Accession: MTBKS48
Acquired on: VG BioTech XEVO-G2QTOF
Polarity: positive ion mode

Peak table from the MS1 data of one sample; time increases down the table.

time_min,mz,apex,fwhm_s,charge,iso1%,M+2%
12.93,184.988,6.2e2,2,-,-,-
12.94,213.895,3.5e2,1,-,-,-
12.94,110.522,6.0e2,1,-,-,-
12.94,183.984,4.3e2,2,-,-,-
12.94,223.988,4.5e2,1,-,-,-
12.94,152.993,3.3e2,1,-,-,-
12.95,183.989,4.6e2,2,-,-,-
12.95,147.971,4.7e2,2,-,-,-
12.95,155.992,4.0e2,5,-,-,-
12.95,156.993,3.3e2,1,-,-,-
12.95,167.994,2.9e2,1,-,-,-
12.96,137.989,6.2e2,1,-,-,-
12.96,159.964,8.4e2,10,-,-,-
12.96,182.965,3.8e2,1,-,-,-
12.96,184.985,5.9e2,5,-,-,-
12.96,187.958,3.4e2,1,-,-,-
12.96,147.971,7.6e2,3,-,-,-
12.96,180.991,4.6e2,5,-,-,-
12.96,254.914,4.3e2,1,-,-,-
12.96,183.985,3.6e2,2,-,-,-
12.96,126.956,3.0e2,5,-,-,-
12.97,180.988,3.4e2,3,-,-,-
12.97,227.981,3.3e2,2,-,-,-
12.97,138.992,3.1e2,1,-,-,-
12.97,170.979,3.6e2,3,-,-,-
12.97,304.890,3.2e2,2,-,-,-
12.98,131.968,3.2e2,3,-,-,-
12.98,137.987,6.0e2,3,-,-,-
12.98,112.021,3.0e2,2,-,-,-
12.98,156.993,2.9e2,3,-,-,-
13.00,127.969,3.9e2,2,-,-,-
13.00,128.971,3.7e2,2,-,-,-
13.00,138.994,3.3e2,2,-,-,-
13.00,145.930,5.8e2,2,-,-,-
13.01,117.935,3.1e2,4,-,-,-
13.01,195.993,3.0e2,3,-,-,-
13.02,172.957,3.6e2,1,-,-,-
13.02,145.932,4.6e2,1,1,11,-
13.02,141.985,4.2e2,3,-,-,-
13.03,241.885,5.7e2,2,-,-,-
13.03,109.022,3.3e2,1,-,-,-
13.03,275.892,3.4e2,1,-,-,-
13.03,147.972,5.1e2,1,-,-,-
13.04,117.934,4.0e2,3,-,-,-
13.04,180.990,3.6e2,3,-,-,-
13.04,187.958,3.2e2,2,-,-,-
13.04,187.954,3.7e2,1,-,-,-
13.04,184.960,3.6e2,5,-,-,-
13.04,156.966,7.6e2,6,-,-,-
13.04,97.969,5.7e2,2,-,-,-
13.04,147.969,5.1e2,1,-,-,-
13.04,275.888,3.6e2,1,-,-,-
13.05,303.884,7.2e2,3,-,-,-
13.05,131.968,2.9e2,1,-,-,-
13.05,167.987,3.8e2,1,-,-,-
13.05,167.983,3.2e2,2,-,-,-
13.06,145.930,5.1e2,4,-,-,-
13.06,112.956,5.1e2,5,-,-,-
13.06,258.890,5.6e2,2,-,-,-
13.06,142.961,3.7e2,1,-,-,-
13.06,275.888,4.6e2,2,-,-,-
13.06,128.973,2.9e2,1,-,-,-
13.07,184.983,5.0e2,1,-,-,-
13.07,159.971,3.7e2,1,-,-,-
13.07,129.954,3.2e2,1,-,-,-
13.07,155.994,3.0e2,1,-,-,-
13.07,137.986,4.4e2,1,-,-,-
13.07,90.508,3.2e2,1,-,-,-
13.08,112.955,4.4e2,1,-,-,-
13.08,303.888,4.7e2,1,-,-,-
13.08,453.787,4.4e2,1,-,-,-
13.08,287.887,3.4e2,2,-,-,-
13.09,184.985,5.4e2,2,-,-,-
13.09,139.985,3.4e2,1,-,-,-
13.09,137.991,3.0e2,1,-,-,-
13.09,145.930,6.0e2,0,-,-,-
13.09,142.964,3.5e2,0,-,-,-
13.10,159.958,3.4e2,1,-,-,-
13.10,184.959,3.0e2,3,1,18,-
13.10,453.781,4.0e2,3,-,-,-
13.10,241.882,3.1e2,1,-,-,-
13.10,187.960,3.4e2,1,-,-,-
13.11,276.894,4.1e2,3,-,-,-
13.11,112.958,3.4e2,1,-,-,-
13.11,172.957,3.1e2,1,-,-,-
13.11,287.886,3.0e2,1,-,-,-
13.11,145.929,5.9e2,2,-,-,-
13.11,153.009,4.3e2,3,-,-,-
13.11,141.981,3.3e2,1,-,-,-
13.12,180.989,3.5e2,3,-,-,-
13.12,137.986,3.1e2,2,-,-,-
13.12,303.881,3.4e2,1,-,-,-
13.12,183.984,3.0e2,2,-,-,-
13.13,89.505,5.7e2,1,-,-,-
13.13,155.994,3.4e2,1,-,-,-
13.13,287.885,3.6e2,1,-,-,-
13.13,154.968,3.6e2,1,-,-,-
13.14,159.962,7.5e2,1,-,-,-
13.14,184.987,4.7e2,1,-,-,-
13.15,172.957,3.2e2,3,-,-,-
